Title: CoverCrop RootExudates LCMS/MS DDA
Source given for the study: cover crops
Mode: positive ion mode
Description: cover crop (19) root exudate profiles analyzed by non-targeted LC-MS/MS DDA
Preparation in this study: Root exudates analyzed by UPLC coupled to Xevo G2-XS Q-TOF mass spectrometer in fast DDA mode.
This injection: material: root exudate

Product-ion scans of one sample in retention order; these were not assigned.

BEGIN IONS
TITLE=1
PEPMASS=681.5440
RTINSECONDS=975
102.1004 522
117.0916 391
123.9412 717
135.1194 434
317.9280 565
323.3061 999
340.3531 391
387.0510 478
398.1147 608
409.1547 500
444.9185 522
471.0954 543
522.2810 434
530.9446 413
535.7072 565
640.9474 543
646.6140 587
END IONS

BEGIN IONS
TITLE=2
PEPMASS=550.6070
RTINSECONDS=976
157.1206 446
193.1217 446
196.1301 383
202.0688 595
210.1297 404
296.2953 999
385.0008 914
399.1241 914
468.9371 617
500.5114 468
521.6768 595
541.0012 425
END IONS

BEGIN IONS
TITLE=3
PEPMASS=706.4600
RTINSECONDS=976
121.0701 491
142.9358 364
189.0515 436
257.2376 364
283.2540 327
377.3615 527
441.9439 999
520.9924 418
526.8901 472
543.5001 636
561.3644 327
587.4018 345
599.3834 854
608.4006 545
617.5239 364
663.4736 545
665.5709 327
687.1139 509
END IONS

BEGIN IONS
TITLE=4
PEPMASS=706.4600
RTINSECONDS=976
101.0983 536
180.1047 926
230.2015 633
231.1046 463
339.0059 536
372.2219 488
379.4194 585
441.3160 828
451.4578 707
508.0331 999
597.8915 560
607.3839 731
625.0043 682
703.7863 488
END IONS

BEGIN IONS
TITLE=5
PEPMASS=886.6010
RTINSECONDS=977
79.0550 36
259.1206 38
410.2457 120
451.0616 38
533.2526 82
720.6163 44
789.8806 122
849.8054 122
853.5818 40
853.8929 36
886.5953 999
END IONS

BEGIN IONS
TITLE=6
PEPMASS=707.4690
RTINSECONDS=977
254.9532 45
405.8340 60
428.9705 41
441.2220 53
497.9301 57
514.9684 37
543.9888 68
551.3569 96
554.9664 90
607.3943 39
617.4791 41
633.4380 49
661.4128 47
662.4124 88
663.4210 53
663.4562 235
663.4774 65
692.2189 84
693.1964 76
707.4587 999
END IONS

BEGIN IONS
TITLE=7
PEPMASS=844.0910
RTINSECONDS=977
107.9739 122
295.2138 91
459.3817 371
743.9301 137
762.9717 102
769.5201 142
776.3275 91
800.5844 96
822.8713 137
823.4682 102
844.0916 999
END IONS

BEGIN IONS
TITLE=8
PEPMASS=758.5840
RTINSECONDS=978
359.9447 65
485.3855 65
519.2007 51
531.3970 57
601.3986 57
622.4218 62
724.6157 54
758.5897 999
END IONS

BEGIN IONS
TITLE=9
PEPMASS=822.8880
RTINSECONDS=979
269.2480 999
275.0125 360
311.2859 360
311.3339 295
370.3748 344
370.3880 344
371.3900 688
383.2097 393
515.0938 442
538.4258 295
542.9366 328
552.8503 328
722.4420 393
803.6244 328
805.6184 360
806.1075 524
809.0630 573
END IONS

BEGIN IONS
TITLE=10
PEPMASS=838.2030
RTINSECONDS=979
255.1543 688
349.2708 422
373.0876 422
376.0832 444
387.0036 843
448.0976 444
507.0939 444
551.5213 444
767.1620 777
787.6611 999
END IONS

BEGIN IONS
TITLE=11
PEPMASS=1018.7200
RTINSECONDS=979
225.1090 86
535.3000 96
652.7021 96
689.0513 125
701.6296 91
823.5674 134
843.1099 115
936.9596 182
984.6714 101
1000.8307 125
1018.7322 999
END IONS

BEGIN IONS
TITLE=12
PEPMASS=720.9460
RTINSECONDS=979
431.2791 392
443.9173 588
458.2982 372
678.1285 411
686.4993 411
693.1238 451
698.4780 999
END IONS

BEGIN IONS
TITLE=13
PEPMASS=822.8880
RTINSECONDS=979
113.1332 122
283.2597 92
306.2631 113
311.3388 79
314.2724 109
449.2995 79
451.1105 87
481.1358 79
569.9915 105
611.3673 92
677.8401 87
716.2240 83
737.9156 83
793.5253 244
802.2643 83
803.0363 236
822.8892 999
END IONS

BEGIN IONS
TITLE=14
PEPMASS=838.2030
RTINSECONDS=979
211.0918 58
223.0763 52
269.7180 63
403.9848 74
444.9351 99
466.2974 69
491.2107 58
492.9462 58
497.3332 55
543.3610 55
548.8874 72
549.2034 61
559.4442 66
571.4175 50
646.6105 50
649.8365 160
753.4653 132
754.4611 55
766.4857 58
770.9094 55
829.6168 50
838.2097 999
END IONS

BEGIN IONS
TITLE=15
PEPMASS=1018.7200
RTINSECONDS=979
288.1934 49
336.2080 41
385.2114 45
524.9113 47
589.3026 36
746.0578 36
754.8462 49
756.7548 34
782.7266 57
787.5221 34
789.8732 38
813.8251 38
873.2629 34
898.4055 38
911.8801 34
921.5955 43
973.5872 34
1018.7108 999
END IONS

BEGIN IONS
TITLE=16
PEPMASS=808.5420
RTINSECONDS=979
214.1347 64
257.1011 68
299.1440 64
341.2447 217
363.1600 105
473.1765 78
491.1013 95
492.1228 64
581.2214 61
634.1761 112
674.1937 200
756.8735 98
762.3928 75
788.2656 68
808.5468 999
END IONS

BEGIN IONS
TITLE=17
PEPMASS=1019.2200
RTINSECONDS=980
420.0484 40
473.9300 53
529.2406 102
552.7978 38
707.6401 38
741.6978 38
792.3026 38
823.0392 45
858.2018 89
866.5526 38
944.6048 47
1019.2131 999
END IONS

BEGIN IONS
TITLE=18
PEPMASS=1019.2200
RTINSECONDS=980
379.1784 542
384.0240 713
606.9913 828
730.0962 856
753.9593 713
797.9357 542
839.9498 514
901.5997 542
934.9243 571
935.0795 685
978.8947 999
981.5673 713
1000.4338 514
END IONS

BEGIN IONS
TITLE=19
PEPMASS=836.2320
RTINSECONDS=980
91.0578 269
160.1083 281
355.0678 558
356.0728 685
356.0860 999
357.0774 374
358.0793 538
436.0241 339
447.1309 281
453.7779 257
476.1257 643
495.3378 281
555.0385 269
566.0816 456
652.4341 281
715.4841 328
728.4860 398
767.1075 339
784.8682 620
797.5354 281
821.7723 328
825.5555 398
END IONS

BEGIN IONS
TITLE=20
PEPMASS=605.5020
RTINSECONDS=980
62.9847 837
64.9786 999
165.1180 486
259.1290 486
268.2715 540
292.3045 567
351.3681 621
390.2458 513
395.0067 486
404.2600 648
503.2294 540
END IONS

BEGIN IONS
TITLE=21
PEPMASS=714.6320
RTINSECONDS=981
206.1168 58
223.1405 48
227.9449 53
319.0635 48
376.3097 53
549.3613 53
640.4023 53
686.7888 56
687.1258 63
691.4602 48
714.6356 999
END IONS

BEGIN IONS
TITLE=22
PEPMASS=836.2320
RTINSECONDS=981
134.9852 270
173.1240 312
250.1635 312
281.0511 219
283.0522 239
356.0677 323
357.0643 468
359.0774 291
359.8969 260
369.1322 291
417.0571 219
432.1104 375
486.3244 239
569.4039 291
598.3865 354
656.4367 791
678.2133 999
686.7908 250
693.4739 302
696.9608 510
744.5670 229
809.2002 448
END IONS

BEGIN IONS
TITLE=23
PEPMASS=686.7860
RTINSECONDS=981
101.0664 34
116.0775 37
177.1200 40
230.0204 34
295.2743 59
313.1753 30
348.3027 52
380.2470 35
470.4254 35
517.2421 34
556.0850 32
593.7886 34
604.9493 35
605.7202 34
673.2250 30
673.4802 39
674.0494 47
686.7892 999
END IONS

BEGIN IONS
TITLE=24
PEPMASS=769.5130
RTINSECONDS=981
131.0705 115
322.1945 88
449.3372 92
487.3277 83
549.8657 125
574.3210 143
644.9487 88
711.5768 88
734.6247 102
769.5121 999
END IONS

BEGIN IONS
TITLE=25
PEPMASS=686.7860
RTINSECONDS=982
157.1039 100
265.2556 105
268.9829 90
287.1633 116
319.1516 110
359.0609 90
368.0100 266
393.0779 100
431.1305 126
442.3052 171
467.1898 110
467.3625 90
481.7959 105
487.2104 100
518.2296 171
597.0922 141
604.9582 221
656.6278 90
674.9357 90
686.7762 999
END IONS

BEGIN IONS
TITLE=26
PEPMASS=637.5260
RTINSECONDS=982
228.0163 365
287.1631 285
376.0066 476
383.2102 333
390.2541 396
410.0853 444
463.2572 380
597.4781 999
609.4008 920
END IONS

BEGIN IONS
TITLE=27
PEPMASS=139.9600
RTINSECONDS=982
58.0278 51
80.9724 105
80.9773 125
98.9855 107
100.0767 999
END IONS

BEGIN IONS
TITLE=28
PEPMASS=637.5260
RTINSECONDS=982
93.0700 593
247.1186 781
297.2433 593
304.0580 625
394.1255 999
469.0551 656
517.2645 562
521.1807 562
591.3921 656
605.3236 687
609.3923 593
610.2769 906
END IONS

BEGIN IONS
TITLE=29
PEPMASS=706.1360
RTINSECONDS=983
157.1031 77
161.0173 116
177.0524 80
233.1833 77
253.2888 61
292.7301 64
301.1716 58
333.2054 64
432.2896 89
449.3110 61
461.2882 74
467.8078 58
491.3273 107
576.8906 199
579.7780 67
587.3969 86
597.9040 110
621.3895 86
634.9088 61
635.3942 55
706.1387 999
END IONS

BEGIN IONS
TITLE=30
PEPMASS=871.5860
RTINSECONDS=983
64.9778 54
132.1040 54
292.1540 52
321.2112 52
332.1891 41
368.2215 61
447.9260 59
475.0939 88
523.3472 41
528.9332 43
586.8008 56
741.9419 45
754.0332 41
757.9761 61
786.5465 41
810.5880 45
824.4190 43
830.6293 79
866.1650 47
867.1403 50
871.5884 999
END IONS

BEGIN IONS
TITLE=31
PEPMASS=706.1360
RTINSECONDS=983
211.0346 70
264.2757 61
413.2731 52
417.9301 58
441.3024 76
491.9382 61
508.3166 64
528.0892 70
537.3439 52
538.3416 76
547.3784 52
549.3645 87
595.3728 55
628.4346 73
666.0292 70
686.8016 70
694.4146 87
706.1456 999
END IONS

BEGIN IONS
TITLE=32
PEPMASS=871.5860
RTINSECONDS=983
76.9335 51
173.1177 51
268.9670 53
407.9905 42
479.9667 42
522.9728 87
559.6039 42
600.0227 38
613.9136 51
667.2360 66
707.7496 212
756.4800 51
756.9802 38
789.0253 40
793.5406 42
824.0770 91
831.6503 51
841.5757 38
844.5577 38
871.5850 999
END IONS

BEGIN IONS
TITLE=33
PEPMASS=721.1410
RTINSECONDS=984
396.0553 512
403.2498 585
617.8107 999
639.7806 828
659.5489 487
692.4497 974
715.4625 487
END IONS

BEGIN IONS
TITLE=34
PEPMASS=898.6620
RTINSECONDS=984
145.0812 144
149.0125 152
173.1244 433
207.0949 175
396.2779 160
445.3947 205
547.3994 373
724.8214 182
743.9730 137
756.2212 152
787.6915 152
807.8779 137
814.9850 296
840.5769 160
872.2730 182
898.6687 999
END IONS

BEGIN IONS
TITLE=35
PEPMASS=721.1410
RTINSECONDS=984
159.1351 500
183.0557 552
303.0647 473
347.0222 946
369.1089 762
442.2138 552
465.3050 552
479.4186 894
531.7783 526
606.5850 526
674.4468 473
677.4680 552
711.2025 684
717.2207 552
718.1614 999
END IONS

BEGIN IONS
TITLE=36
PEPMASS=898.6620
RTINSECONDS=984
161.1200 48
185.1156 64
383.2692 51
462.4641 56
571.3523 64
629.4880 54
661.9258 54
704.9459 54
706.4650 48
726.4736 62
739.8048 88
801.1636 51
858.5029 51
859.5640 91
860.8001 62
866.2383 75
868.0693 83
874.8098 54
882.8298 48
898.6719 999
END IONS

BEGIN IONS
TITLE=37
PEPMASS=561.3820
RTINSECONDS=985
126.1324 942
216.9161 542
254.9904 657
554.1788 999
END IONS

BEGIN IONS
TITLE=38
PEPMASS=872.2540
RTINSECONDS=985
108.0886 88
160.9789 56
210.2013 64
312.3455 48
443.2966 64
481.8931 48
489.3420 80
566.1588 54
588.5892 56
625.9948 51
658.2221 88
672.5247 48
673.5472 48
725.1078 54
823.8830 78
838.9116 91
855.8865 62
872.2543 999
END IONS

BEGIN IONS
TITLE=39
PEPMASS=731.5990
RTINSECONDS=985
117.0931 121
133.0862 87
141.1695 228
181.0862 141
219.0901 87
225.8880 165
256.0587 204
324.9924 131
439.2688 87
460.1355 92
483.4830 92
512.1746 97
512.8199 160
535.3578 160
555.8619 97
585.9857 170
602.1526 150
605.8831 97
691.3572 117
705.4756 87
731.5981 999
END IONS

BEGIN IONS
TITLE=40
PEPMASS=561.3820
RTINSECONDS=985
107.9649 383
151.1051 425
161.1023 999
191.1101 574
215.1369 383
363.9183 383
393.2033 446
437.0789 404
543.4680 553
END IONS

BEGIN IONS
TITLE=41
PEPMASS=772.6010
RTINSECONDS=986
207.0370 25
210.1577 41
250.1428 86
295.1030 51
337.1072 33
459.2625 25
520.9005 22
546.4171 24
685.4396 62
690.9456 23
696.4335 30
705.6105 29
709.4066 28
732.4662 38
745.8315 24
755.2493 49
772.6088 999
END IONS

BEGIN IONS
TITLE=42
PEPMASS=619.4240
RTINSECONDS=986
245.1176 513
348.2878 999
354.2701 540
403.3306 567
533.4523 729
578.5053 783
579.5364 648
583.3968 486
597.9044 675
END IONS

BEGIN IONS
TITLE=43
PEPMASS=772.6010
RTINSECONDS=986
207.0242 353
221.0803 412
250.1434 412
295.0990 392
299.1029 999
307.2631 412
315.0198 353
364.8782 431
370.1190 353
400.9661 412
515.4766 823
541.8527 451
543.0181 490
599.8686 705
691.5571 353
729.5644 529
732.9677 999
END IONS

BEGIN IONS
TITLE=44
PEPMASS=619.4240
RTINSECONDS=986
198.9982 461
253.1986 563
279.0936 461
315.0392 461
321.2479 512
322.2497 487
397.3089 461
433.2845 487
452.0060 640
467.0854 461
544.7474 487
572.5185 999
581.4599 538
602.5648 461
END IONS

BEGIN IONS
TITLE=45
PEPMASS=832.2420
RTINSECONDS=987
82.9868 52
147.0693 77
207.0348 105
221.0874 302
221.0981 122
223.1423 46
281.0495 462
282.0639 258
355.0707 999
356.0605 73
356.0752 194
417.0398 59
429.0952 155
430.0882 90
430.0993 57
467.3459 80
503.1135 90
504.1248 53
578.1272 97
809.2023 73
809.5483 56
832.2446 197
END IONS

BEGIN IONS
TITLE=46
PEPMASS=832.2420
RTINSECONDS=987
221.0836 61
221.0946 112
222.0861 61
251.7640 52
266.9884 31
281.0527 176
281.0681 42
282.0459 42
295.1057 43
355.0722 999
355.0848 284
356.0669 233
357.0744 38
415.0339 49
429.0742 60
430.0789 43
454.1043 33
503.1049 34
503.1260 36
504.1148 70
803.8939 29
832.2529 175
END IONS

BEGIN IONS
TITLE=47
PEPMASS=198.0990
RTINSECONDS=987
84.9627 46
91.0554 999
91.0615 167
92.0648 71
99.0446 50
129.9729 69
157.0630 87
169.0814 112
180.0984 44
181.1143 46
184.0998 62
END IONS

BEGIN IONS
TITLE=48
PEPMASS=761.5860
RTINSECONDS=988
100.1229 616
268.9640 489
334.8875 425
354.8742 425
355.0674 489
445.1573 425
445.3791 383
488.9642 468
524.8136 510
538.3409 786
593.2806 425
595.4323 404
607.3888 404
637.4449 383
670.4584 404
736.4031 999
END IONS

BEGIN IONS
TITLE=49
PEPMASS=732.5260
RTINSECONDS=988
100.1147 277
408.2687 301
421.7513 217
427.8249 253
444.8511 229
462.0247 433
556.9100 241
580.9877 325
606.8999 229
619.4046 241
651.0020 638
655.8040 241
665.4985 229
732.5314 999
END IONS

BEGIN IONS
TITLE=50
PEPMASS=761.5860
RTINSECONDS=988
216.9185 390
250.8946 297
362.9379 312
366.8279 999
422.8820 312
422.8964 422
487.3226 312
488.8256 281
501.2894 281
501.5537 297
584.0562 281
593.1141 390
638.9509 312
663.4661 406
687.6396 656
694.0064 375
733.5657 312
END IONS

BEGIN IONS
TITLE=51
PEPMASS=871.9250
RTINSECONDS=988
262.0211 37
270.9731 35
583.9025 43
600.8591 39
638.7802 45
661.7747 55
667.8257 47
669.8568 35
685.1992 43
736.8176 56
771.5433 60
776.8830 86
804.8760 35
817.3467 39
831.9988 60
839.5598 55
849.4803 37
870.3437 74
871.9167 999
END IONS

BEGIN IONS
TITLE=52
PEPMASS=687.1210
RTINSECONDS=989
99.0819 253
340.8930 265
372.9875 228
374.9367 228
426.1269 228
595.7146 253
601.7948 291
602.8455 253
629.3276 316
647.2901 392
669.0363 265
670.4463 999
670.6896 645
670.9353 291
670.9532 265
671.1869 316
671.6918 354
END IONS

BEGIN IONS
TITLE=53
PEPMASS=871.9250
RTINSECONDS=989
428.8341 36
430.9184 36
447.9071 38
464.8849 50
482.8769 44
523.8561 50
557.8745 40
572.0229 38
667.4432 112
668.8807 38
668.9471 66
704.5612 102
721.4828 48
755.8193 54
791.5466 48
829.2891 66
843.6143 36
848.9016 38
855.3322 70
866.8815 36
871.9175 999
END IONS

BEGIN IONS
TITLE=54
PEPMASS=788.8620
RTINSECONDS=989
312.9377 20
379.9236 24
402.9560 21
447.9049 21
448.8996 57
465.9010 38
547.0434 19
560.4238 23
580.0054 19
586.0488 21
610.1900 23
634.4127 24
677.9622 23
682.5278 20
685.9432 86
699.6188 19
706.9328 19
721.4889 21
738.5272 20
768.5545 24
776.4490 20
788.8636 999
END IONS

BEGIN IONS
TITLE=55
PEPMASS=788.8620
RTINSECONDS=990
412.9608 50
448.2794 19
471.9926 25
488.8693 17
500.8790 21
501.1590 20
507.9130 22
515.8742 19
516.9002 21
518.1150 18
553.7883 18
589.4120 18
597.9953 23
608.6461 20
653.4561 17
678.1035 22
680.9901 30
703.1712 20
707.1501 23
768.7432 17
772.7818 20
788.8664 999
END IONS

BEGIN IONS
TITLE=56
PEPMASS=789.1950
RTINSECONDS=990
157.1286 18
311.9394 12
383.0471 17
431.9320 13
447.8964 18
518.1823 23
519.2810 14
522.1512 13
559.3391 13
573.5289 16
584.8952 13
601.1245 13
607.3638 12
657.4897 13
680.9758 13
693.7729 17
721.4747 16
746.7088 16
746.9717 13
755.2507 32
775.4037 18
789.2024 999
END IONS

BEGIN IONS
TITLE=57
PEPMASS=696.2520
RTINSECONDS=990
217.0841 99
220.9186 76
295.0534 72
299.0132 88
338.9580 110
355.8864 80
372.9558 69
379.9837 72
438.8057 69
493.1198 84
496.3050 91
514.8865 88
586.9393 152
589.2479 95
653.4660 99
654.9946 103
656.1770 80
657.4528 130
687.8581 88
692.4254 91
693.8903 88
696.2592 999
END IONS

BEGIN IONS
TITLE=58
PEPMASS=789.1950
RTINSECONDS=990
74.1035 24
268.9617 13
379.9169 21
380.4597 18
383.0649 14
402.9273 14
431.8618 16
432.9951 26
449.9141 14
450.0189 26
469.4244 13
517.0429 20
596.9261 16
602.9147 13
607.2320 15
726.4888 13
751.4959 38
754.7452 16
771.2170 12
776.0779 14
785.4159 20
789.2014 999
END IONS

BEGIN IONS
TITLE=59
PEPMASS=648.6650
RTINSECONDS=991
205.0419 489
216.9251 808
239.0363 425
281.2660 404
298.2848 404
309.0349 383
360.9917 553
376.9526 510
389.4352 596
399.9397 383
444.9371 489
446.1363 383
620.4307 383
633.4026 468
634.8011 681
637.8170 872
645.7061 999
END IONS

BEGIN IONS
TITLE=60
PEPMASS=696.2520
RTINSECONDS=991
192.0995 257
218.9166 342
355.0056 328
357.0793 285
523.3349 542
526.8540 257
572.1197 585
577.8705 300
578.3995 471
639.1964 428
650.3618 257
659.9432 999
688.3598 342
END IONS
